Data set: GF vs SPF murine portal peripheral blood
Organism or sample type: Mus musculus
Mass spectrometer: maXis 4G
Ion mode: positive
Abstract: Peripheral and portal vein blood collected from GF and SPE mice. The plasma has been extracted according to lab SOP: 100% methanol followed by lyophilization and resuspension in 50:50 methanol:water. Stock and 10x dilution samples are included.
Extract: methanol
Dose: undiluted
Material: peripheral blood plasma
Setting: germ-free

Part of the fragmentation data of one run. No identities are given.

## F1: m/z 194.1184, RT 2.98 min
(82.9332 8%)
(84.9623 8%)
(98.0622 8%)
(105.0587 11%)
(107.9607 12%)
(109.9623 7%)
(128.9815 6%)
(130.0618 9%)
(133.0329 9%)
(133.0555 10%)
(135.0441 100%)
(138.0666 16%)
(138.9890 6%)
(146.9403 11%)
(146.9990 9%)
(148.9304 9%)
(149.0055 8%)
(152.9578 12%)
(157.0081 7%)
(169.9655 8%)
(170.9594 8%)
(194.1216 86%)

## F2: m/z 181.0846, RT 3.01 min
(97.9689 16%)
(113.9659 12%)
(115.9826 11%)
(123.0436 60%)
(136.0469 8%)
(141.9611 30%)
(157.9784 14%)
(158.0544 3%)
(159.9658 12%)
(169.0486 4%)
(181.0854 100%)

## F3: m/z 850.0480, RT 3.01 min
(133.9802 5%)
(164.9204 5%)
(168.0803 5%)
(176.9690 6%)
(188.0639 6%)
(227.0797 5%)
(228.9030 6%)
(230.9253 4%)
(248.9245 6%)
(279.1259 5%)
(297.9404 7%)
(299.9279 4%)
(344.9358 4%)
(367.8458 4%)
(382.9292 5%)
(420.8371 8%)
(440.1288 4%)
(486.9911 4%)
(545.4451 6%)
(668.0609 5%)
(673.0754 4%)
(676.0005 9%)
(676.9898 7%)
(702.0491 4%)
(808.0025 100%)
(808.9988 29%)
(809.0546 10%)
(850.0582 10%)

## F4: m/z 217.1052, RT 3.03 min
(84.9591 9%)
(113.0623 12%)
(125.9718 9%)
(132.0036 5%)
(139.0252 6%)
(144.0435 9%)
(146.9954 13%)
(151.0148 5%)
(152.1069 10%)
(154.9331 7%)
(165.0067 8%)
(170.1213 13%)
(175.0238 8%)
(175.1219 4%)
(177.9642 7%)
(178.0138 8%)
(184.0329 7%)
(188.0727 8%)
(188.9344 6%)
(190.9618 6%)
(193.0031 27%)
(198.0837 8%)
(198.9936 9%)
(209.0351 10%)
(209.9895 5%)
(217.1053 100%)

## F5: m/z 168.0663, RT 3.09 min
(84.9590 77%)
(94.0689 17%)
(109.0670 15%)
(115.0591 13%)
(120.9837 12%)
(122.0580 7%)
(125.9862 21%)
(126.9848 11%)
(127.0663 11%)
(134.0493 11%)
(136.0326 10%)
(140.0704 10%)
(143.9991 9%)
(146.0223 14%)
(153.0186 3%)
(155.0541 4%)
(168.0663 100%)

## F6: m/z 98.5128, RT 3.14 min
(80.9745 19%)
(87.0059 100%)
(96.0097 21%)
(97.0099 28%)

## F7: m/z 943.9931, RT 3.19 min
(129.0530 16%)
(189.0872 10%)
(205.0177 14%)
(206.9774 11%)
(215.0147 9%)
(266.8700 12%)
(283.1266 12%)
(298.8810 12%)
(300.8711 12%)
(301.1201 13%)
(304.0928 14%)
(304.1346 11%)
(353.0999 14%)
(378.0585 13%)
(400.0445 10%)
(512.8705 10%)
(598.9691 12%)
(603.2150 11%)
(661.0844 11%)
(671.0758 14%)
(675.7641 12%)
(679.8000 14%)
(698.4328 10%)
(699.2672 12%)
(763.1578 14%)
(818.8169 19%)
(826.9963 11%)
(943.9864 100%)

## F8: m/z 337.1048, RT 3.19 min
(83.0499 21%)
(84.0446 10%)
(88.0657 9%)
(102.0583 12%)
(121.0820 12%)
(133.0846 12%)
(156.1022 9%)
(159.1125 12%)
(166.0835 25%)
(167.0498 10%)
(180.1053 11%)
(181.0851 10%)
(182.0839 13%)
(188.1515 10%)
(188.9822 11%)
(212.8559 12%)
(231.0277 10%)
(244.9497 10%)
(260.0900 14%)
(261.1694 10%)
(273.1211 10%)
(274.1235 18%)
(307.1324 12%)
(311.1694 10%)
(327.1091 11%)
(335.1450 9%)
(335.1704 14%)
(337.1022 100%)

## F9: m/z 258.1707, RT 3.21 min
(84.0457 14%)
(85.1030 18%)
(86.0982 21%)
(115.0381 12%)
(116.0780 10%)
(123.1198 20%)
(132.1031 20%)
(135.0043 15%)
(136.0265 13%)
(136.1210 11%)
(169.1058 11%)
(170.9780 13%)
(171.0647 15%)
(188.8441 15%)
(197.0605 12%)
(197.0892 14%)
(198.1124 14%)
(198.9474 10%)
(203.0562 21%)
(208.0028 12%)
(211.0884 15%)
(214.1418 12%)
(217.0195 11%)
(223.0901 15%)
(232.0953 12%)
(240.1198 15%)
(249.0633 11%)
(258.1691 100%)

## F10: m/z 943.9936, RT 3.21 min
(219.8836 15%)
(270.8217 13%)
(280.0988 11%)
(283.9542 14%)
(296.8763 12%)
(354.9352 10%)
(414.4993 13%)
(415.2003 12%)
(443.9564 11%)
(466.8179 16%)
(506.0183 13%)
(529.9922 16%)
(541.1668 20%)
(550.0614 12%)
(627.4252 11%)
(628.9560 10%)
(635.9488 13%)
(647.9528 15%)
(662.4830 14%)
(672.5481 14%)
(690.2363 14%)
(702.9576 13%)
(707.0706 13%)
(710.8469 11%)
(716.7144 13%)
(787.7365 11%)
(875.8683 15%)
(943.9852 100%)

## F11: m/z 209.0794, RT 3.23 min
(97.9921 4%)
(107.0503 6%)
(110.0675 8%)
(113.1361 6%)
(138.9663 7%)
(140.0098 6%)
(143.9961 10%)
(145.0997 6%)
(149.0201 8%)
(161.0175 11%)
(163.0199 5%)
(176.0778 6%)
(176.9815 6%)
(183.0162 7%)
(184.9765 11%)
(190.0497 17%)
(191.0692 8%)
(193.0008 5%)
(194.1403 7%)
(209.0782 100%)

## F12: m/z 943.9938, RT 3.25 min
(219.0273 14%)
(232.8722 13%)
(242.9059 16%)
(257.1736 15%)
(324.9741 9%)
(396.2346 10%)
(397.4861 18%)
(420.8027 13%)
(452.1260 16%)
(478.0009 13%)
(478.1964 14%)
(500.0227 11%)
(511.8975 13%)
(532.9317 11%)
(541.8549 15%)
(543.2166 9%)
(543.8112 13%)
(556.0439 8%)
(610.2385 20%)
(614.6175 9%)
(664.9721 12%)
(677.8795 12%)
(683.0253 28%)
(704.8879 11%)
(706.2100 14%)
(718.8712 9%)
(883.8981 10%)
(943.9949 100%)

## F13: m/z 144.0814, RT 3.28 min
(77.0069 7%)
(84.9596 15%)
(85.0294 8%)
(97.0277 7%)
(99.0446 14%)
(103.9555 6%)
(115.0608 6%)
(115.9645 6%)
(117.0389 8%)
(117.9813 7%)
(121.9668 13%)
(122.0171 13%)
(125.0594 7%)
(126.0478 20%)
(127.0663 8%)
(128.0523 6%)
(128.0699 6%)
(131.9610 6%)
(144.0813 100%)

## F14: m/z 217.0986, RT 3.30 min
(84.9615 17%)
(99.9887 4%)
(103.0395 4%)
(113.0600 4%)
(115.0551 4%)
(117.0382 5%)
(125.0569 5%)
(125.9860 5%)
(131.0658 3%)
(131.9316 5%)
(141.0890 12%)
(143.0793 4%)
(144.0818 100%)
(146.9996 4%)
(157.0863 6%)
(171.0913 4%)
(172.1061 4%)
(173.0707 4%)
(173.1049 3%)
(174.9907 4%)
(183.0264 5%)
(210.0411 3%)
(217.0994 31%)

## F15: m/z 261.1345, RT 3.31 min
(84.0458 49%)
(86.0978 48%)
(114.0587 17%)
(120.0796 12%)
(125.0950 11%)
(127.0392 11%)
(128.9900 11%)
(130.0573 13%)
(132.1033 28%)
(141.0517 10%)
(163.0412 24%)
(165.0886 17%)
(167.1128 12%)
(180.0741 13%)
(182.0659 11%)
(188.0755 13%)
(189.0360 16%)
(189.1048 12%)
(197.1263 12%)
(201.9571 11%)
(202.0835 11%)
(205.0849 10%)
(216.9683 15%)
(236.7891 14%)
(237.0978 11%)
(243.1384 18%)
(245.1081 14%)
(261.1331 100%)

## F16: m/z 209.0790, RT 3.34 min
(95.0915 9%)
(96.0616 7%)
(120.9537 6%)
(123.0403 9%)
(133.0764 11%)
(135.1143 5%)
(143.9984 8%)
(149.0573 10%)
(151.0777 4%)
(157.9929 6%)
(162.0000 5%)
(163.0400 10%)
(168.9207 8%)
(172.9147 5%)
(173.9801 8%)
(176.0681 12%)
(190.9947 7%)
(191.0660 7%)
(202.8981 4%)
(205.0714 8%)
(209.0779 100%)

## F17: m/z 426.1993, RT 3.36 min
(95.0907 12%)
(110.0716 69%)
(156.0727 17%)
(183.1577 14%)
(185.0550 16%)
(190.0615 14%)
(192.9402 15%)
(203.0119 12%)
(223.1470 13%)
(225.0953 19%)
(249.0946 14%)
(269.1607 58%)
(273.0734 14%)
(274.9842 15%)
(295.1051 45%)
(298.9985 13%)
(303.0190 16%)
(306.0689 13%)
(333.0257 13%)
(337.1338 13%)
(349.1767 16%)
(351.0815 13%)
(370.0587 13%)
(376.0098 13%)
(393.6981 13%)
(403.1221 16%)
(408.1946 15%)
(426.2012 100%)

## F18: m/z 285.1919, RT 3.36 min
(97.1055 11%)
(109.0652 11%)
(112.0859 9%)
(124.9535 13%)
(144.0405 15%)
(146.0802 12%)
(160.0623 14%)
(164.9857 10%)
(171.1489 100%)
(172.1526 11%)
(175.1193 60%)
(176.1176 13%)
(181.0157 10%)
(188.1021 14%)
(196.0661 13%)
(198.1219 14%)
(199.1451 33%)
(213.0483 16%)
(225.0718 16%)
(236.1602 13%)
(238.0307 14%)
(238.1252 12%)
(240.1119 12%)
(242.2056 11%)
(242.9468 11%)
(255.1500 35%)
(272.1703 41%)
(276.8714 14%)

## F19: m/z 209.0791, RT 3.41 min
(76.9756 4%)
(77.9268 3%)
(79.0473 3%)
(84.9600 5%)
(100.9939 4%)
(102.9731 5%)
(125.9857 3%)
(128.9454 3%)
(132.0533 6%)
(134.1031 4%)
(143.9971 5%)
(148.0453 4%)
(149.1244 4%)
(150.9160 4%)
(159.1146 3%)
(162.0051 3%)
(162.0564 14%)
(163.0023 3%)
(167.0236 3%)
(167.0928 3%)
(175.0269 6%)
(183.0122 3%)
(183.1149 3%)
(183.1339 5%)
(185.9060 3%)
(186.9688 5%)
(192.8906 4%)
(209.0789 100%)

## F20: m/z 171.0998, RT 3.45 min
(84.9615 11%)
(88.9530 6%)
(99.0378 9%)
(109.0673 7%)
(109.1021 5%)
(119.0173 7%)
(125.0919 6%)
(128.9387 8%)
(130.0083 10%)
(130.9706 13%)
(131.0548 7%)
(132.0017 14%)
(134.1047 3%)
(137.0302 10%)
(146.9950 6%)
(149.0507 7%)
(150.0196 18%)
(152.0672 6%)
(152.9554 9%)
(153.1350 7%)
(155.0338 7%)
(155.0635 6%)
(171.1002 100%)

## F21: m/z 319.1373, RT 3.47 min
(81.0725 12%)
(84.0822 12%)
(85.0307 10%)
(86.0952 14%)
(112.0806 12%)
(146.0675 17%)
(156.0724 11%)
(159.0966 24%)
(168.9575 17%)
(171.0990 23%)
(185.9988 12%)
(187.0913 14%)
(188.0715 21%)
(188.0952 10%)
(193.0034 13%)
(199.1004 12%)
(228.9693 11%)
(230.8687 11%)
(240.0924 12%)
(245.0890 12%)
(246.9827 12%)
(267.1164 11%)
(274.1135 20%)
(301.1339 12%)
(302.9489 11%)
(317.1365 11%)
(317.1783 47%)
(319.1341 100%)

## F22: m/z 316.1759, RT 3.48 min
(85.0303 11%)
(86.0956 3%)
(109.0671 9%)
(118.9211 3%)
(121.0855 3%)
(127.0789 12%)
(128.0801 4%)
(130.1603 3%)
(137.0617 15%)
(149.0612 9%)
(155.0727 6%)
(156.0734 6%)
(171.0999 100%)
(173.1300 15%)
(201.1215 4%)
(220.0351 5%)
(239.0703 4%)
(257.1034 12%)
(258.1044 5%)
(272.1051 4%)
(296.1498 3%)
(316.1724 32%)

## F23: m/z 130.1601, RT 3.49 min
(79.0205 8%)
(100.9907 8%)
(121.9715 6%)
(128.0234 13%)
(130.1611 100%)

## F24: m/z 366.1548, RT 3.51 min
(120.0806 3%)
(141.0194 4%)
(148.0740 9%)
(149.1173 3%)
(160.0742 9%)
(174.0936 12%)
(175.1012 4%)
(190.1236 100%)
(191.1247 14%)
(295.1070 3%)
(350.1189 4%)
(366.1554 74%)

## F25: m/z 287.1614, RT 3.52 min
(103.0536 3%)
(112.0900 16%)
(120.0823 100%)
(121.0848 14%)
(124.0880 12%)
(132.1020 3%)
(141.1179 4%)
(151.1290 4%)
(155.0896 3%)
(157.1104 6%)
(158.0499 4%)
(162.1134 16%)
(166.0881 44%)
(167.0885 5%)
(167.1036 5%)
(176.1087 6%)
(192.1122 4%)
(193.1461 10%)
(194.1310 4%)
(195.1143 42%)
(196.1170 3%)
(223.1092 8%)
(237.1359 7%)
(254.1614 83%)
(255.1602 9%)
(256.1654 3%)
(274.1642 3%)
(275.1409 5%)

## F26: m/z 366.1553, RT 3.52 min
(112.0848 6%)
(120.0817 10%)
(135.0620 6%)
(136.0780 8%)
(139.0110 7%)
(145.8978 6%)
(146.0580 9%)
(162.1072 5%)
(174.0927 9%)
(176.1265 5%)
(177.9408 7%)
(187.0605 5%)
(189.0032 7%)
(190.1227 100%)
(191.1270 6%)
(195.0998 7%)
(204.9292 6%)
(205.0613 6%)
(214.1128 13%)
(285.0749 6%)
(288.0944 5%)
(290.1133 7%)
(298.3315 7%)
(317.1006 9%)
(333.0515 7%)
(348.1429 8%)
(351.0155 6%)
(366.1539 53%)

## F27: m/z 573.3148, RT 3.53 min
(125.0738 9%)
(138.0882 9%)
(179.0123 10%)
(183.0728 9%)
(211.0258 12%)
(227.9726 12%)
(270.1402 13%)
(282.9605 10%)
(299.9077 9%)
(305.8033 10%)
(312.0580 14%)
(317.1740 10%)
(320.1578 27%)
(338.0417 10%)
(352.6616 10%)
(391.0349 9%)
(405.0271 9%)
(412.7580 9%)
(417.2093 14%)
(423.1462 11%)
(423.9752 11%)
(500.2981 9%)
(526.5197 10%)
(542.0070 10%)
(542.7651 13%)
(551.5539 10%)
(556.2817 18%)
(573.3115 100%)

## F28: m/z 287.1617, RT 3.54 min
(86.0996 11%)
(114.0873 5%)
(115.0354 4%)
(120.0814 100%)
(121.0831 3%)
(123.0896 4%)
(124.0847 3%)
(132.1039 7%)
(140.0800 6%)
(151.1229 5%)
(153.1077 6%)
(155.1194 4%)
(157.1069 9%)
(162.1127 21%)
(166.0868 33%)
(167.1181 10%)
(176.1127 8%)
(177.1031 3%)
(193.1423 5%)
(194.1301 10%)
(195.1146 43%)
(201.1242 14%)
(213.9876 4%)
(237.1349 7%)
(243.1391 4%)
(254.1620 48%)
(255.1607 6%)
(268.9521 3%)

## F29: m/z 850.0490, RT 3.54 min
(97.0246 4%)
(142.9902 5%)
(164.9223 5%)
(208.0913 4%)
(227.9310 8%)
(239.0969 5%)
(247.9286 6%)
(311.1236 4%)
(329.9833 5%)
(333.1024 4%)
(394.1732 5%)
(399.8516 5%)
(409.9845 5%)
(411.9427 7%)
(436.9330 4%)
(454.0612 4%)
(554.0076 4%)
(694.2360 5%)
(695.0763 5%)
(706.4196 4%)
(769.1830 4%)
(807.9989 100%)
(808.9951 11%)
(809.2447 6%)
(813.0432 5%)
(847.4009 4%)
(848.3680 5%)
(850.0441 19%)

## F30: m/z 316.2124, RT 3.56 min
(81.0731 7%)
(95.0892 2%)
(99.0815 2%)
(102.0922 45%)
(103.1009 3%)
(115.0390 2%)
(123.0846 2%)
(123.1190 9%)
(124.1225 2%)
(128.1096 4%)
(129.9625 2%)
(134.9550 2%)
(139.0793 2%)
(142.9465 2%)
(149.0589 8%)
(165.0895 2%)
(166.9791 3%)
(171.1000 33%)
(172.9487 2%)
(173.1304 2%)
(184.1694 2%)
(198.0483 2%)
(216.0799 2%)
(235.0886 2%)
(272.1032 2%)
(280.2493 3%)
(283.9981 2%)
(316.2114 100%)
